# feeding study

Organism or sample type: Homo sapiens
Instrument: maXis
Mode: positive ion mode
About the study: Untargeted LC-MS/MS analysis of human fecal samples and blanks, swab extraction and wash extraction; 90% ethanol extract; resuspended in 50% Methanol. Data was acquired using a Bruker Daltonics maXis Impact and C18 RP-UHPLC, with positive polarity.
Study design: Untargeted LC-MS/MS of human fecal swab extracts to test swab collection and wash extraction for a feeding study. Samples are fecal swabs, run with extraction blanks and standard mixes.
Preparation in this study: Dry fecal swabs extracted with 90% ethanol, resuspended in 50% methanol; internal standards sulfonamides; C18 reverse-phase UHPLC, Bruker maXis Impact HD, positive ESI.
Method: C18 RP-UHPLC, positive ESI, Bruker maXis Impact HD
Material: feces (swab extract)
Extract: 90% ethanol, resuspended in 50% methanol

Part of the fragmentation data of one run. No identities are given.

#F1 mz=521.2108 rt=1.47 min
133.0659;872
179.1058;1433
209.0788;2108
265.1058;1326
267.1203;10000
268.1247;1732
269.1350;2389
277.0802;9072
278.0908;753
293.1335;657

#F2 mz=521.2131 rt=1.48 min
133.0654;1179
209.0771;3340
265.1021;2073
265.1402;965
267.1204;10000
267.1548;1086
268.1244;1765
269.1378;2440
277.0792;8223
278.0815;1404

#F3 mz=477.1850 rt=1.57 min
133.0663;576
216.0646;867
223.0949;4050
225.1097;3667
227.1221;542
277.0800;10000
278.0811;2418

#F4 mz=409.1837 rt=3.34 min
223.0972;188
349.1831;2330
350.1880;507
361.2324;225
391.1942;244
407.1884;8833
409.1838;10000

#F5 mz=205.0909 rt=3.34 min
100.9917;7212
119.0014;2490
126.0435;1960
139.0517;3179
145.0183;7476
161.0663;2781
163.0285;10000
181.0395;2661
183.0786;1602
189.0425;3542

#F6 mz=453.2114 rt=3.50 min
393.2103;1539
394.2166;280
451.2161;6997
453.2110;10000

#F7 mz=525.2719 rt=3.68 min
220.1108;544
223.1101;775
306.1485;1614
307.1339;748
335.1275;494
349.1536;1974
377.1497;1020
412.1870;4150
413.1895;948
525.2715;10000

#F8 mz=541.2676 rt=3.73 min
481.2671;358
539.2729;3269
541.2681;10000

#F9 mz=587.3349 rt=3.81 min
585.2956;10000

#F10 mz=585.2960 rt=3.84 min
525.2968;789
583.3014;10000
585.2972;5928

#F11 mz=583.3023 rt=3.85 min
267.1603;80
525.2964;1083
526.2996;263
583.3022;10000

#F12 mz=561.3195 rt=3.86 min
87.0464;991
89.0616;6572
103.0412;3496
120.0830;633
133.0879;10000
175.0997;610
177.1150;3176
221.1418;744
267.1593;1302
547.3411;1199

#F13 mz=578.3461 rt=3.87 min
87.0445;1938
89.0619;2871
103.0406;10000
131.0723;2371
133.0875;6538
177.1151;3311
180.1107;2155
267.1613;8608
276.1246;2812
525.3012;5459

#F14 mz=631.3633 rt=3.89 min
89.0616;618
133.0883;715
155.0724;331
177.1146;208
267.1649;262
629.3254;10000

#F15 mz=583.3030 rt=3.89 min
267.1249;310
267.1604;1577
268.1606;198
313.1646;211
337.1713;240
341.1636;363
525.2977;1058
526.3021;435
581.3241;222
583.3017;10000

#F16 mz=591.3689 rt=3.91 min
87.0458;710
89.0618;6665
90.0650;424
131.0731;518
133.0885;10000
134.0926;794
175.0993;415
177.1150;3264
178.1180;309
221.1413;393

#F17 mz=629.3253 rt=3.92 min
569.3221;432
627.3300;9580
629.3262;10000

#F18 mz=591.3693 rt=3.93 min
87.0465;989
89.0619;6772
90.0653;412
131.0730;276
133.0885;10000
134.0914;1154
175.1040;315
177.1160;2559
221.1423;306
591.3719;303

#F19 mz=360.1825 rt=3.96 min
84.0848;3604
123.0443;3447
152.0700;3789
180.1056;3633
211.1000;3447
220.0988;3386
251.0880;3914
347.1731;3323
357.6766;4038
360.1825;10000

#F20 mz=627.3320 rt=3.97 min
116.0713;199
209.0813;374
323.1518;238
329.1597;215
341.1687;267
542.0181;232
569.3238;664
624.0486;1238
625.0421;191
627.3329;10000

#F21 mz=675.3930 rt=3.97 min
673.3538;10000

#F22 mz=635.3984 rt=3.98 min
87.0464;717
89.0620;6514
90.0656;398
131.0727;745
133.0890;10000
134.0929;901
175.1000;549
177.1160;3594
178.1199;251
221.1434;516

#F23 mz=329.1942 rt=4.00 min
89.0625;10000
133.0880;6587
164.1093;1647
177.1143;3430
180.1074;1131
183.0669;1243
209.0511;1218
227.0630;2455
245.0759;2026
255.1239;2225

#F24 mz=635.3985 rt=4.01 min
87.0454;548
89.0618;6025
90.0646;612
133.0888;10000
134.0931;748
177.1165;3894
211.1000;482
221.1422;798
329.1657;651
415.1737;473

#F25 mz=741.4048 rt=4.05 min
87.0457;96
89.0621;127
123.0490;107
131.0722;135
133.0885;475
175.0997;126
177.1153;308
293.1480;78
703.3814;123
741.4014;10000

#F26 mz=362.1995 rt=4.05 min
89.0624;1101
133.0893;880
207.0586;794
233.0759;1035
251.0863;753
277.1016;877
359.1908;753
359.6932;1926
360.1942;740
362.1988;10000

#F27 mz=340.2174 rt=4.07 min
73.0303;3318
80.0557;929
89.0623;10000
102.0710;1603
123.0842;955
124.0810;1072
133.0887;4399
147.1191;1110
177.1178;1035
209.0820;1412

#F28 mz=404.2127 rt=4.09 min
133.0913;240
197.0853;339
205.1370;254
331.1826;249
347.1749;349
349.1953;387
391.2009;458
401.2031;342
401.7047;575
404.2109;10000

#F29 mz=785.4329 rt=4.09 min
415.2003;60
785.4336;10000

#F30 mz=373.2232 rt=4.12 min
73.0305;632
87.0472;729
89.0627;10000
90.0665;457
131.0738;465
133.0897;7422
144.0806;1053
177.1168;3835
221.1445;631
331.1824;496

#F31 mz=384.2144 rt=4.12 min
89.0625;714
133.0894;868
177.1170;567
189.0486;262
233.0770;334
251.0872;250
277.1046;434
381.2040;275
381.7067;839
384.2144;10000

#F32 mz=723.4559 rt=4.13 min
87.0472;1138
89.0626;5879
90.0659;387
131.0746;559
133.0896;10000
134.0930;876
175.1009;708
177.1172;4060
221.1451;865
723.4490;359

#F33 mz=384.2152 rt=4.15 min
87.0482;388
89.0619;876
133.0894;488
134.0981;327
145.0204;453
233.0752;335
251.0891;536
277.1050;434
381.7051;1011
384.2151;10000

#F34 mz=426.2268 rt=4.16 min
89.0629;474
133.0897;537
180.1072;2729
209.0848;425
277.1014;468
393.2195;464
419.2329;410
423.2148;717
423.7188;687
426.2273;10000

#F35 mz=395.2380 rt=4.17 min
87.0475;614
89.0628;10000
131.0742;612
133.0898;8735
134.0938;547
144.0812;1630
177.1170;4333
221.1451;914
391.2072;709
393.2191;587

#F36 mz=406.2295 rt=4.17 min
89.0625;672
133.0901;561
177.1170;290
233.0787;323
251.0866;174
277.1037;284
403.2207;401
403.7214;776
404.2255;199
406.2289;10000

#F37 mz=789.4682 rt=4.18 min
789.4678;10000

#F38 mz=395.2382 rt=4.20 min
87.0481;891
89.0629;10000
131.0739;748
133.0903;6709
134.0943;760
144.0822;963
177.1174;3474
221.1448;688
287.1560;713
375.2114;645

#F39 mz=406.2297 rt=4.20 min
89.0624;662
133.0896;687
177.1180;419
207.0597;253
233.0818;649
251.0868;326
277.1044;230
403.2205;445
403.7230;616
406.2295;10000

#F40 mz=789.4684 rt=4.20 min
789.4680;10000

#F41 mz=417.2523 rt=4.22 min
80.0575;618
89.0629;10000
131.0733;619
133.0902;9819
134.0942;552
144.0817;1383
177.1176;5317
221.1448;1367
233.0862;652
375.2129;567

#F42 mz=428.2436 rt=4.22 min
89.0631;464
133.0900;450
177.1175;269
233.0767;203
251.0880;122
277.1060;175
425.2341;676
425.7360;720
426.2358;260
428.2433;10000

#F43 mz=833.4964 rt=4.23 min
133.0903;52
833.4966;10000

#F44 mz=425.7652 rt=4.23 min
89.0629;9986
133.0902;10000
177.1173;5559
196.0920;2806
218.1058;3456
233.0770;4666
240.1200;2769
251.0894;3236
277.1041;4758
403.2212;4093

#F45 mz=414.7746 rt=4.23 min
73.0310;611
87.0473;741
89.0629;10000
102.0711;964
124.0843;605
131.0745;563
133.0900;7651
144.0816;731
177.1177;3652
221.1451;724

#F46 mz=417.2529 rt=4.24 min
73.0310;507
87.0476;837
89.0629;10000
90.0667;620
102.0706;533
133.0902;7598
134.0936;535
144.0818;876
177.1179;4456
221.1454;818

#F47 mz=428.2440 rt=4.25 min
89.0632;558
133.0904;486
177.1183;255
218.1035;222
233.0780;283
251.0883;175
277.1052;228
425.2363;624
425.7375;624
428.2434;10000

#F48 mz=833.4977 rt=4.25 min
133.0893;62
833.4973;10000

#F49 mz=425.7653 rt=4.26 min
89.0629;7372
103.0430;3989
133.0901;10000
177.1174;2978
196.0936;1907
218.1055;2445
233.0795;2967
251.0880;2746
277.1053;3042
403.2204;2847

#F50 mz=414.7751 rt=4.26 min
73.0323;1205
80.0562;951
89.0629;10000
103.0427;1475
124.0837;1031
133.0899;7637
144.0805;932
177.1182;3398
209.0871;1060
255.1280;1315

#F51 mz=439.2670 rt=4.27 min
87.0477;556
89.0633;8594
133.0902;10000
134.0945;773
144.0817;2189
166.0950;697
177.1181;6567
221.1456;1399
391.2083;543
435.2337;630

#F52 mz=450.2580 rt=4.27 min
89.0630;309
133.0906;369
144.0817;133
177.1184;244
233.0776;108
277.1066;106
447.2489;821
447.7506;544
448.2526;172
450.2578;10000

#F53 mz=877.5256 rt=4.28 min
133.0904;83
877.5256;10000

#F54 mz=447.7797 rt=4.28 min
89.0631;9903
133.0905;10000
144.0817;3005
177.1181;6286
233.0776;3051
240.1188;2229
251.0893;2255
262.1340;2011
277.1057;3524
425.2372;3036

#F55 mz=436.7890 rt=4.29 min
87.0475;694
89.0631;9727
102.0711;801
131.0746;658
133.0906;10000
134.0938;692
144.0815;1377
177.1179;4185
221.1454;977
435.2322;844

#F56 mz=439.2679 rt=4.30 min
87.0481;917
89.0633;10000
102.0715;642
133.0905;9277
134.0948;635
144.0812;1479
177.1184;5083
221.1447;1083
391.2073;562
435.2375;575

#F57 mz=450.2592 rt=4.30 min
89.0631;427
133.0903;490
177.1194;271
233.0791;159
277.1059;147
425.2358;101
447.2493;1008
447.7516;650
448.2521;177
450.2587;10000

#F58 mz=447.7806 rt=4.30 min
89.0629;9848
103.0416;2397
133.0903;10000
144.0821;2075
177.1183;6124
218.1077;2162
233.0783;3089
262.1344;2009
277.1037;3749
425.2355;2623

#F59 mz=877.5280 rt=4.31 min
89.0637;54
133.0918;90
877.5275;10000

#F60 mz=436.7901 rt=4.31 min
73.0316;1262
87.0471;1052
89.0632;10000
102.0725;1025
103.0429;1108
124.0860;1008
133.0906;9551
144.0824;980
177.1183;4744
221.1450;869
